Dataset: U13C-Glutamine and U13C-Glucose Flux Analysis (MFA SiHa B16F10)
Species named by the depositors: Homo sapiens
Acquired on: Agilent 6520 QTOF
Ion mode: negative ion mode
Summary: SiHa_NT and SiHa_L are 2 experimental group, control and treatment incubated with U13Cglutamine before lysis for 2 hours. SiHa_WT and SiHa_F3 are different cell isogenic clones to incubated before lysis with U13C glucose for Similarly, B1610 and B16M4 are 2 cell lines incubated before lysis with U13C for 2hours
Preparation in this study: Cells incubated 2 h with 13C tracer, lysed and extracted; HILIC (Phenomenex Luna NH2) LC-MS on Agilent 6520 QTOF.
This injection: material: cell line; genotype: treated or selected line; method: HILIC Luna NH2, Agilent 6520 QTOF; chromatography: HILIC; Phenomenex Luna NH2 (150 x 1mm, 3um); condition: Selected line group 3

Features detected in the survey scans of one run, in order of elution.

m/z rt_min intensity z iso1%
816.575 28.24 3.7e3 - -
399.864 28.24 2.2e3 - -
500.840 28.26 2.6e3 - -
461.287 28.26 1.3e3 - -
270.933 28.27 1.5e3 - -
390.964 28.27 1.5e3 - -
788.543 28.27 1.4e3 - -
637.210 28.27 1.3e3 - -
518.849 28.29 4.6e3 - -
330.995 28.29 1.8e3 - -
317.893 28.29 1.4e3 - -
285.048 28.31 2.9e3 - -
817.578 28.31 2.0e3 - -
842.590 28.31 1.9e3 1 58
194.905 28.32 2.7e3 - -
266.151 28.32 1.5e3 - -
196.995 28.34 1.7e3 - -
517.852 28.36 2.3e3 - -
769.555 28.37 1.4e3 - -
585.343 28.37 1.3e3 - -
436.970 28.39 3.3e3 - -
442.871 28.39 1.6e3 - -
254.910 28.39 1.2e3 - -
457.832 28.41 3.3e3 - -
413.862 28.41 2.5e3 - -
176.930 28.41 1.7e3 - -
585.336 28.41 1.5e3 - -
416.874 28.42 2.2e3 1 28
291.099 28.44 1.2e3 - -
818.582 28.44 1.2e3 - -
134.974 28.47 1.2e3 - -
120.034 28.49 1.2e3 - -
602.238 28.52 1.4e3 - -
325.028 28.52 1.2e3 - -
291.097 28.52 1.2e3 - -
367.244 28.54 3.0e3 - -
434.971 28.54 2.8e3 - -
270.937 28.54 1.2e3 - -
276.880 28.54 1.2e3 - -
260.919 28.56 1.5e3 - -
357.997 28.56 1.3e3 - -
499.844 28.56 1.3e3 - -
194.931 28.57 3.8e3 - -
196.905 28.57 1.9e3 - -
150.938 28.57 1.2e3 - -
447.267 28.57 1.2e3 - -
285.048 28.59 2.9e3 - -
553.194 28.59 1.7e3 1 51
494.950 28.59 1.5e3 - -
448.988 28.59 1.2e3 - -
354.857 28.61 1.8e3 - -
265.005 28.61 1.6e3 - -
319.889 28.61 1.2e3 - -
768.554 28.64 3.5e3 - -
254.906 28.64 1.5e3 - -
333.269 28.66 2.5e3 - -
330.992 28.66 1.6e3 - -
573.187 28.66 1.2e3 - -
261.127 28.67 1.3e3 - -
444.971 28.67 1.2e3 - -
297.028 28.67 1.1e3 - -
602.231 28.69 1.6e3 - -
432.260 28.69 1.4e3 - -
369.240 28.69 1.2e3 - -
177.038 28.71 2.1e3 - -
293.174 28.71 1.2e3 - -
637.207 28.72 2.9e3 - -
340.895 28.72 1.2e3 - -
291.101 28.72 1.2e3 - -
444.966 28.72 1.2e3 - -
247.045 28.77 2.0e3 - -
407.264 28.77 1.5e3 - -
763.174 28.77 1.2e3 1 66
345.013 28.77 1.2e3 - -
210.924 28.79 4.2e3 - -
659.199 28.79 3.2e3 1 54
636.211 28.82 2.8e3 - -
209.069 28.82 1.3e3 - -
638.209 28.84 1.5e3 - -
270.937 28.86 1.3e3 - -
177.041 28.87 2.4e3 - -
413.861 28.87 2.1e3 - -
372.865 28.87 1.5e3 - -
719.194 28.87 1.2e3 - -
177.037 28.89 2.2e3 - -
247.046 28.89 1.9e3 - -
291.101 28.89 1.4e3 - -
275.107 28.91 2.5e3 - -
334.145 28.91 1.3e3 - -
714.542 28.92 1.5e3 - -
769.557 28.94 2.0e3 - -
473.290 28.94 1.2e3 - -
407.259 28.94 1.2e3 - -
194.904 28.96 2.6e3 - -
372.867 28.97 1.3e3 - -
120.035 29.01 1.5e3 - -
247.043 29.02 2.2e3 - -
325.027 29.02 1.5e3 - -
380.972 29.04 1.1e3 - -
432.261 29.09 1.2e3 - -
196.994 29.14 1.3e3 - -
209.067 29.14 1.3e3 - -
793.318 29.14 1.2e3 - -
194.932 29.16 3.5e3 - -
861.552 29.17 1.6e3 - -
263.101 29.17 1.2e3 - -
260.919 29.19 1.7e3 - -
318.148 29.19 1.4e3 - -
357.997 29.19 1.4e3 - -
291.101 29.19 1.3e3 - -
312.986 29.21 2.0e3 - -
864.559 29.21 1.6e3 1 47
168.964 29.21 1.4e3 - -
594.776 29.21 1.3e3 - -
747.547 29.26 1.4e3 - -
494.950 29.26 1.2e3 - -
885.548 29.27 1.7e3 - -
196.907 29.32 1.4e3 - -
983.000 29.34 1.6e3 - -
318.150 29.34 1.3e3 - -
253.023 29.36 2.2e3 - -
413.874 29.36 1.5e3 - -
353.856 29.37 1.3e3 - -
194.927 29.39 2.5e3 - -
334.145 29.41 1.2e3 - -
291.098 29.41 1.2e3 - -
266.150 29.42 1.3e3 - -
209.068 29.44 1.5e3 - -
297.026 29.46 1.1e3 - -
253.021 29.47 3.0e3 - -
430.834 29.47 1.7e3 - -
773.536 29.49 1.9e3 - -
210.926 29.51 4.6e3 - -
247.044 29.51 2.4e3 - -
318.147 29.52 1.2e3 - -
747.544 29.57 1.6e3 1 60
330.994 29.61 1.5e3 - -
150.938 29.66 1.2e3 - -
465.147 29.69 1.6e3 - -
291.099 29.71 1.2e3 - -
747.560 29.74 1.8e3 - -
494.950 29.77 1.2e3 - -
176.931 29.79 1.3e3 - -
919.522 29.81 2.1e3 - -
441.133 29.86 1.8e3 - -
330.994 29.86 1.4e3 - -
235.181 29.87 1.7e3 - -
194.931 29.89 3.0e3 - -
996.497 29.89 2.2e3 1 65
120.037 29.91 1.2e3 - -
196.906 29.92 1.4e3 - -
318.149 29.94 1.4e3 - -
920.523 29.94 1.3e3 - -
155.061 29.96 1.2e3 - -
270.882 29.99 2.2e3 - -
494.945 30.02 1.3e3 - -
234.923 30.04 2.6e3 - -
771.572 30.04 1.9e3 - -
519.849 30.06 1.3e3 - -
434.971 30.07 2.4e3 - -
311.903 30.07 1.3e3 - -
793.309 30.09 3.1e3 1 64
788.545 30.09 1.5e3 - -
155.059 30.09 1.2e3 - -
770.569 30.14 3.6e3 - -
270.881 30.14 2.2e3 - -
293.891 30.16 2.3e3 - -
918.520 30.17 3.5e3 - -
795.310 30.17 1.3e3 - -
831.284 30.17 1.2e3 1 59
275.105 30.22 2.2e3 - -
829.285 30.22 1.5e3 1 73
465.158 30.22 1.3e3 - -
306.076 30.26 2.0e3 - -
265.007 30.26 1.2e3 - -
233.046 30.27 1.8e3 - -
260.918 30.27 1.3e3 - -
409.242 30.36 1.5e3 1 42
196.908 30.37 1.3e3 - -
871.657 30.37 1.3e3 - -
155.060 30.39 1.2e3 - -
413.865 30.41 1.1e3 - -
120.036 30.42 1.2e3 - -
171.138 30.44 1.2e3 - -
272.103 30.46 1.2e3 - -
870.621 30.47 1.5e3 - -
752.559 30.49 2.6e3 - -
818.589 30.49 1.2e3 - -
334.145 30.51 1.3e3 - -
249.027 30.52 2.4e3 - -
192.906 30.52 1.5e3 - -
822.585 30.52 1.4e3 - -
194.929 30.54 3.2e3 - -
312.984 30.54 1.6e3 - -
465.154 30.54 1.4e3 - -
288.909 30.59 1.9e3 - -
753.562 30.59 1.4e3 - -
194.905 30.61 2.6e3 - -
844.606 30.64 2.7e3 1 54
409.240 30.64 1.4e3 - -
